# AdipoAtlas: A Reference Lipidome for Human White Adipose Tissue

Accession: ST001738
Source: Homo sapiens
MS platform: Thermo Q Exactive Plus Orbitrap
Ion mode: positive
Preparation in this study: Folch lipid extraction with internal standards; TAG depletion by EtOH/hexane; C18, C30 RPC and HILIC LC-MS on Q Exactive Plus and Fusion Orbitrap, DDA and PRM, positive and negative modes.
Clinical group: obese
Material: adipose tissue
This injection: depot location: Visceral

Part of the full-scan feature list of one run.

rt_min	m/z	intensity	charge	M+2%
0.06	158.027	4.3e7	-	-
0.12	158.027	4.7e7	1	-
0.21	158.027	4.5e7	1	5
0.35	158.027	4.7e7	1	5
0.35	141.000	1.6e7	-	-
0.44	158.027	4.2e7	-	-
0.44	141.000	1.4e7	-	-
0.50	231.116	1.2e7	1	-
0.50	158.027	1.4e7	-	-
0.56	144.982	8.2e6	-	-
0.59	100.076	6.2e6	-	-
0.65	144.982	8.7e6	-	-
0.69	144.982	9.1e6	-	-
0.69	100.076	6.2e6	-	-
0.75	144.982	9.0e6	1	-
0.87	100.076	5.9e6	-	-
0.97	226.951	9.9e7	1	1
0.97	189.073	2.7e7	1	-
0.97	362.926	1.9e7	1	2
0.97	216.923	1.5e7	-	-
0.98	118.123	8.3e7	1	-
0.98	202.180	2.8e7	1	-
0.98	158.964	2.1e7	1	-
0.98	430.914	1.5e7	1	-
0.98	294.939	9.5e6	1	-
0.98	498.901	7.6e6	1	-
0.99	261.131	6.0e6	1	-
1.00	118.123	8.8e7	1	-
1.00	173.078	3.3e7	1	-
1.00	316.212	1.7e7	1	-
1.00	129.052	1.6e7	1	-
1.00	217.105	1.6e7	1	-
1.00	239.149	1.5e7	1	-
1.00	344.228	1.2e7	1	19
1.00	300.202	1.0e7	1	13
1.00	388.254	9.6e6	1	-
1.00	432.280	7.8e6	1	-
1.00	476.307	6.6e6	1	-
1.01	195.123	2.1e7	1	-
1.01	151.097	1.4e7	1	-
1.02	248.222	1.2e7	1	-
1.08	133.076	2.9e7	1	-
1.08	235.180	2.9e7	1	1
1.08	123.055	1.7e7	1	-
1.09	172.072	6.3e6	1	-
1.12	133.076	3.2e7	-	-
1.12	218.129	1.5e7	1	-
1.14	114.092	9.7e6	1	-
1.16	158.027	7.0e6	-	-
1.19	165.048	9.4e6	1	5
1.29	207.159	7.0e7	1	1
1.29	224.186	2.0e7	1	-
1.29	208.162	7.8e6	1	-
1.33	226.180	6.7e6	1	-
1.33	244.191	7.1e6	1	-
1.39	205.079	8.1e7	1	5
1.39	206.083	9.7e6	1	5
1.42	214.180	1.0e7	1	-
1.45	212.020	3.4e7	1	9
1.65	250.178	1.4e7	-	-
1.65	229.199	8.2e6	1	-
1.65	273.253	6.0e6	-	-
1.66	228.196	5.8e7	1	1
1.70	144.982	8.7e6	-	-
1.71	158.027	7.8e6	-	-
1.79	144.982	8.9e6	-	-
1.90	158.027	7.0e6	-	-
1.97	144.982	9.4e6	-	-
2.04	144.982	8.7e6	-	-
2.05	286.144	6.6e6	1	-
2.06	144.982	8.6e6	-	-
2.07	294.227	2.1e7	1	1
2.07	277.201	2.1e7	1	1
2.07	171.138	1.8e7	1	1
2.23	100.076	5.9e6	-	-
2.24	144.982	8.6e6	-	-
2.26	158.027	7.7e6	-	-
2.40	119.086	7.6e6	1	-
2.42	460.269	3.3e7	1	4
2.43	415.211	7.1e7	1	3
2.43	432.238	5.7e7	1	3
2.43	119.086	9.1e6	1	-
2.46	119.086	7.6e6	-	-
2.49	158.027	7.8e6	-	-
2.54	144.982	8.0e6	-	-
2.66	144.982	8.2e6	-	-
2.75	158.027	6.9e6	-	-
2.78	144.982	7.8e6	-	-
2.95	158.027	7.2e6	-	-
2.98	144.982	7.7e6	-	-
3.09	158.027	7.3e6	-	-
3.15	158.027	7.3e6	-	-
3.19	144.982	8.1e6	-	-
3.20	144.982	7.6e6	-	-
3.31	144.982	7.7e6	-	-
3.36	158.027	7.2e6	-	-
3.44	158.027	7.5e6	-	-
3.48	294.206	2.5e7	1	1
3.48	221.117	6.2e6	1	1
3.50	144.982	8.1e6	-	-
3.53	235.169	6.4e6	1	1
3.54	158.027	7.9e6	-	-
3.76	211.109	8.6e6	1	1
3.77	267.172	3.7e7	1	1
3.81	144.982	8.1e6	-	-
3.82	200.201	6.2e6	1	-
3.89	158.027	8.2e6	-	-
3.92	144.982	8.3e6	-	-
3.94	149.023	6.9e6	-	-
3.97	149.023	1.5e7	-	-
3.98	286.274	1.3e7	1	-
3.99	308.256	9.2e6	1	2
4.02	149.023	3.7e7	-	-
4.03	144.982	8.3e6	-	-
4.08	149.023	7.6e7	-	-
4.08	158.027	8.8e6	-	-
4.16	149.023	1.7e8	-	-
4.18	301.141	3.9e7	1	1
4.18	317.115	7.7e6	1	8
4.19	279.159	2.5e8	1	1
4.19	149.023	2.0e8	1	1
4.19	205.086	8.9e7	1	1
4.19	324.217	2.3e7	1	1
4.21	144.982	8.0e6	-	-
4.21	100.076	6.3e6	-	-
4.26	149.023	1.3e8	1	-
4.31	144.982	7.7e6	-	-
4.33	158.027	8.3e6	-	-
4.35	144.982	8.4e6	-	-
4.50	288.290	1.3e7	1	1
4.50	310.272	9.1e6	1	2
4.56	144.982	7.9e6	-	-
4.74	144.982	8.4e6	-	-
4.85	158.027	8.0e6	-	-
4.91	100.076	6.0e6	-	-
4.94	282.279	8.4e6	1	2
4.95	322.272	2.5e7	1	-
4.97	300.290	3.3e7	1	-
5.02	100.076	6.4e6	-	-
5.05	158.027	8.9e6	-	-
5.05	144.982	8.5e6	-	-
5.49	144.982	9.1e6	-	-
5.49	100.076	6.4e6	-	-
5.55	158.027	9.2e6	-	-
5.59	216.085	6.0e6	-	-
5.60	158.027	9.0e6	-	-
5.62	144.982	9.2e6	-	-
5.68	144.982	9.2e6	-	-
5.76	144.982	9.0e6	-	-
5.80	158.027	8.9e6	-	-
5.85	158.027	8.7e6	-	-
5.93	144.982	8.9e6	-	-
5.99	158.027	9.9e6	-	-
5.99	216.085	6.3e6	-	-
6.08	403.361	6.3e6	-	-
6.10	100.076	6.0e6	-	-
6.13	158.027	8.6e6	-	-
6.19	529.399	7.0e6	1	4
6.26	104.107	6.8e6	-	-
6.32	496.340	2.2e7	1	4
6.33	144.982	9.3e6	-	-
6.38	158.027	9.9e6	1	-
6.38	216.085	6.4e6	-	-
6.44	104.107	6.8e6	-	-
6.50	104.107	1.1e7	-	-
6.53	104.107	1.2e7	-	-
6.56	104.107	1.2e7	1	-
6.58	529.399	3.9e7	1	5
6.61	104.107	1.3e7	1	-
6.61	522.355	7.3e6	-	-
6.71	144.982	8.6e6	-	-
6.72	100.076	6.0e6	-	-
6.78	144.982	9.2e6	-	-
6.84	144.982	8.9e6	1	-
6.93	100.076	5.9e6	-	-
6.94	144.982	9.3e6	-	-
6.95	420.332	1.8e7	1	3
6.95	100.076	6.3e6	-	-
6.96	158.027	9.7e6	-	-
7.00	158.027	8.5e6	-	-
7.20	214.090	1.5e8	-	-
7.20	158.027	1.1e7	-	-
7.20	216.085	6.9e6	1	-
7.37	100.076	6.3e6	-	-
7.46	144.982	9.9e6	-	-
7.62	144.982	9.6e6	-	-
7.67	144.982	9.4e6	-	-
7.75	158.027	1.0e7	-	-
7.80	144.982	9.8e6	-	-
7.81	216.085	6.8e6	-	-
7.91	144.982	8.6e6	-	-
7.92	158.027	1.0e7	-	-
7.92	216.085	6.7e6	-	-
7.95	144.982	9.5e6	-	-
7.99	158.027	1.0e7	-	-
7.99	256.263	9.6e6	-	-
8.09	100.076	6.4e6	-	-
8.17	158.027	1.0e7	-	-
8.26	282.279	1.8e7	1	2
8.28	144.982	9.6e6	-	-
8.29	158.027	1.0e7	-	-
8.29	216.085	7.3e6	-	-
8.30	100.076	6.2e6	-	-
8.40	144.982	1.0e7	1	-
8.44	144.982	9.5e6	-	-
8.47	144.982	9.9e6	-	-
8.53	158.027	1.1e7	-	-
8.55	144.982	1.0e7	-	-
8.61	524.371	1.0e7	1	4
8.62	353.266	1.2e7	1	-
8.69	144.982	1.0e7	-	-
8.70	158.027	9.9e6	1	-
8.72	144.982	9.9e6	-	-
8.80	158.027	1.0e7	1	5
8.84	379.282	1.6e7	1	-
8.85	144.982	1.1e7	-	-
8.85	100.076	6.5e6	-	-
8.89	100.076	6.1e6	-	-
8.95	158.027	1.1e7	-	-
9.00	144.982	9.4e6	-	-
9.01	144.982	1.0e7	-	-
9.05	100.076	6.0e6	-	-
9.09	518.457	6.5e6	1	6
9.11	144.982	9.4e6	-	-
9.14	158.027	9.9e6	-	-
9.19	158.027	1.1e7	-	-
9.24	144.982	1.0e7	-	-
9.25	158.027	1.1e7	-	-
9.31	216.085	7.2e6	-	-
9.32	404.350	3.3e7	1	2
9.33	382.368	1.8e8	1	3
9.36	214.090	1.7e8	-	-
9.36	158.027	1.1e7	1	-
9.36	216.085	7.2e6	-	-
9.38	228.196	1.4e7	-	-
9.41	144.982	1.0e7	-	-
9.42	165.091	1.1e7	1	1
9.42	429.372	9.4e6	1	-
9.50	144.982	1.0e7	-	-
9.54	100.076	6.7e6	-	-
9.56	158.027	1.1e7	-	-
9.56	216.085	7.4e6	-	-
9.67	158.027	1.1e7	-	-
9.67	216.085	7.2e6	-	-
9.76	144.982	1.0e7	-	-
9.77	158.027	1.0e7	-	-
9.84	144.982	1.0e7	-	-
9.84	409.331	6.1e6	1	4
9.93	144.982	1.0e7	-	-
9.97	158.027	1.2e7	-	-
10.05	158.027	1.1e7	-	-
10.12	158.027	1.2e7	1	5
10.15	444.404	9.5e7	1	-
10.15	144.982	9.5e6	-	-
10.19	466.386	6.5e7	1	-
10.21	216.085	8.2e6	-	-
10.22	284.295	1.2e7	1	2
10.24	100.076	6.5e6	-	-
10.27	310.310	1.9e7	1	2
10.27	149.023	8.6e6	-	-
10.31	391.284	3.1e7	1	3
10.31	144.982	1.0e7	-	-
10.31	149.023	1.0e7	1	1
10.35	158.027	1.2e7	-	-
10.35	413.266	8.0e6	1	3
10.35	216.085	7.7e6	-	-
10.43	158.027	1.0e7	-	-
10.57	371.315	8.0e6	1	3
10.61	144.982	9.7e6	-	-
10.63	144.982	1.0e7	-	-
10.70	336.326	1.5e7	-	-
10.79	158.027	1.1e7	1	-
10.83	381.297	2.2e7	1	-
10.85	144.982	1.1e7	-	-
10.88	158.027	1.1e7	-	-
10.90	100.076	6.7e6	1	-
10.91	144.982	9.9e6	-	-
10.94	158.027	1.1e7	1	-
10.94	216.085	7.7e6	-	-
10.98	158.027	1.1e7	-	-
11.02	100.076	5.9e6	-	-
11.04	144.982	1.1e7	-	-
11.07	158.027	1.1e7	-	-
11.09	100.076	5.9e6	-	-
11.10	144.982	1.0e7	-	-
11.17	100.076	6.3e6	-	-
11.23	144.982	1.0e7	-	-
11.25	158.027	1.2e7	-	-
11.30	100.076	6.1e6	-	-
11.31	144.982	9.8e6	-	-
11.32	144.982	1.0e7	-	-
11.36	158.027	1.1e7	-	-
11.41	144.982	1.1e7	-	-
11.46	158.027	1.2e7	-	-
11.53	158.027	1.1e7	-	-
11.56	216.085	7.6e6	-	-
11.62	144.982	1.0e7	-	-
11.63	144.982	1.0e7	-	-
11.68	158.027	1.2e7	-	-
11.72	158.027	1.1e7	-	-
11.74	100.076	6.6e6	-	-
11.75	216.085	7.6e6	-	-
11.80	144.982	9.8e6	-	-
11.85	428.410	6.8e7	1	4
11.85	450.391	3.8e7	1	4
11.87	158.027	1.2e7	1	5
11.89	100.076	6.4e6	-	-
11.92	144.982	1.1e7	-	-
11.99	216.085	7.8e6	-	-
12.00	158.027	1.2e7	1	-
12.13	158.027	1.2e7	-	-
12.13	144.982	1.0e7	1	-
12.18	100.076	6.3e6	-	-
12.26	216.085	8.8e6	-	-
12.26	100.076	6.6e6	-	-
12.27	675.676	5.1e7	-	-
12.27	360.323	4.4e7	1	3
12.27	158.027	1.3e7	1	5
12.27	383.399	8.4e6	1	-
12.28	338.341	7.3e8	1	3
12.30	676.679	2.5e7	-	-
12.30	144.982	8.6e6	-	-
12.36	144.982	9.6e6	1	-
12.37	100.076	6.5e6	1	-
12.49	158.027	1.2e7	1	-
12.50	144.982	1.0e7	-	-
12.51	216.085	8.1e6	-	-
12.57	144.982	1.0e7	-	-
12.66	144.982	9.9e6	-	-
12.81	158.027	1.1e7	-	-
12.86	647.512	1.9e7	1	8
12.89	158.027	1.3e7	-	-
12.93	828.544	9.4e6	1	12
12.97	100.076	6.4e6	-	-
13.02	144.982	1.0e7	-	-
13.06	158.027	1.3e7	1	4
13.15	216.085	8.3e6	-	-
13.16	158.027	1.3e7	-	-
13.17	100.076	6.1e6	-	-
13.19	144.982	9.8e6	-	-
13.23	216.085	8.4e6	-	-
13.28	667.495	9.4e6	-	-
13.31	666.491	2.4e7	-	-
13.34	216.085	8.5e6	-	-
13.35	144.982	1.0e7	-	-
13.36	644.509	9.6e6	-	-
13.37	429.373	3.3e7	1	5
13.40	100.076	7.0e6	-	-
13.41	469.365	1.4e7	1	5
13.44	144.982	9.7e6	-	-
13.53	216.085	8.8e6	-	-
13.58	144.982	1.0e7	-	-
13.59	100.076	6.3e6	-	-
13.61	100.076	6.7e6	-	-
13.63	158.027	1.4e7	-	-
13.65	100.076	6.2e6	-	-
13.73	158.027	1.3e7	-	-
13.73	144.982	1.0e7	-	-
13.79	214.090	2.0e8	-	-
13.79	158.027	1.3e7	1	-
13.79	216.085	8.7e6	-	-
13.83	100.076	6.4e6	-	-
13.86	216.085	8.5e6	-	-
13.93	144.982	1.0e7	-	-
13.98	158.027	1.3e7	-	-
13.99	216.085	8.8e6	-	-
14.08	144.982	1.1e7	-	-
14.10	216.085	8.5e6	-	-
14.14	366.373	1.0e7	1	3
14.16	100.076	6.3e6	-	-
14.17	158.027	1.2e7	-	-
14.17	144.982	1.0e7	-	-
14.24	100.076	6.2e6	-	-
14.25	144.982	9.6e6	-	-
14.27	158.027	1.4e7	-	-
14.27	216.085	8.6e6	-	-
14.29	100.076	6.2e6	-	-
14.30	144.982	9.0e6	-	-
14.30	158.027	1.3e7	1	-
14.36	340.357	1.3e7	-	-
14.36	158.027	1.2e7	-	-
14.43	504.439	3.1e7	1	5
14.43	482.457	2.4e7	1	5
14.43	464.446	1.5e7	1	-
14.50	100.076	6.9e6	-	-
14.63	158.027	1.3e7	-	-
14.68	675.543	1.4e7	1	9
14.83	701.559	2.1e7	1	10
14.83	144.982	9.7e6	-	-
14.83	723.540	5.9e6	1	10
14.93	158.027	1.3e7	-	-
14.98	100.076	7.0e6	-	-
14.99	484.472	4.8e7	-	-
14.99	144.982	9.4e6	-	-
15.04	485.476	1.6e7	-	-
15.05	506.454	3.2e7	1	5
15.10	158.027	1.4e7	1	5
15.13	429.373	1.0e7	1	5
15.14	385.346	5.3e7	1	4
15.22	144.982	9.2e6	-	-
